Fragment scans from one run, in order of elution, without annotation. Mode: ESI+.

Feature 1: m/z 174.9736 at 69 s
98.9572/15.03
116.9350/16.02
120.9527/31.37
122.9481/19.29
135.1092/15.03
138.9533/33.01
139.9485/16.02
140.9594/30.05
156.9634/84.96
174.9746/100.00

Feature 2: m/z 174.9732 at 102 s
104.9449/17.16
115.9729/22.29
121.9263/13.85
134.9414/28.61
138.9508/73.49
139.9503/33.74
140.9570/19.27
156.9638/100.00
166.9530/13.85
174.9742/34.33

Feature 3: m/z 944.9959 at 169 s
107.9643/29.36
602.0845/19.03
706.6964/19.57
723.8292/26.08
734.2268/30.44
736.3260/28.28
739.6726/32.61
766.7570/24.46
846.8964/21.74
944.9960/100.00

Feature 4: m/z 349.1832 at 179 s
131.0822/9.55
153.0873/11.50
155.0363/10.14
163.1105/10.92
176.1062/11.11
220.0255/11.11
246.8732/9.75
255.9609/12.67
311.8839/9.75
349.1823/100.00

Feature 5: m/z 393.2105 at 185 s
149.0280/8.69
199.0904/7.73
221.0480/8.28
223.1538/8.01
231.0623/8.55
239.0746/7.73
293.3606/9.50
295.0332/8.41
316.8910/10.45
393.2113/100.00

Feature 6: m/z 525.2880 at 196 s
239.0868/2.86
272.0624/3.25
289.1491/2.92
354.9110/3.14
360.3757/4.13
386.3829/3.19
394.3728/3.19
430.2776/3.63
433.3627/3.25
525.2874/100.00

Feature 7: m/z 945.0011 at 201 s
223.0974/100.00
439.2199/55.85
542.9064/57.15
705.3589/62.35
736.7909/80.53
743.8411/46.76
745.7747/42.85
762.6958/58.44
764.8078/46.76
815.7062/46.76

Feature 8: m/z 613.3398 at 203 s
257.0699/4.02
344.0587/4.10
411.9539/5.41
435.4781/5.94
438.3983/5.15
510.7608/4.46
523.8099/5.07
548.2331/4.28
611.2654/4.10
613.3383/100.00

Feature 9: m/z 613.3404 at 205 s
115.0403/11.88
298.1349/9.84
334.9139/10.04
365.8594/18.44
367.8911/10.25
412.9280/13.11
440.2589/11.27
448.5362/10.45
566.0123/10.66
613.3378/100.00

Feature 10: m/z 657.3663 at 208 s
265.1417/11.96
354.1394/11.96
361.1472/11.96
389.9042/13.39
437.8948/14.82
478.3863/13.67
526.4922/13.67
551.7668/13.96
565.9891/15.10
657.3663/100.00

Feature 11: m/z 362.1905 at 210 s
172.9876/16.02
178.0046/19.90
202.0269/16.54
228.1550/17.05
251.1255/15.50
281.9656/15.50
288.9323/20.67
320.9030/16.02
359.6768/16.02
362.1878/100.00

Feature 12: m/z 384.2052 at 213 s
163.0691/17.58
181.0852/16.04
211.0876/14.94
264.0769/16.70
279.2162/15.38
304.9574/14.06
311.9793/13.40
316.8987/13.62
382.2077/24.61
384.2052/100.00

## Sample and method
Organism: Acropora yongei
Mass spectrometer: maXis
This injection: method: C18 UPLC, positive ESI, maXis Q-TOF; material: coral tissue extract; extract: 70% methanol
Data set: Coral response to environmental and endogenous stimuli
Keywords: coral, bleaching, growth, ontogeny
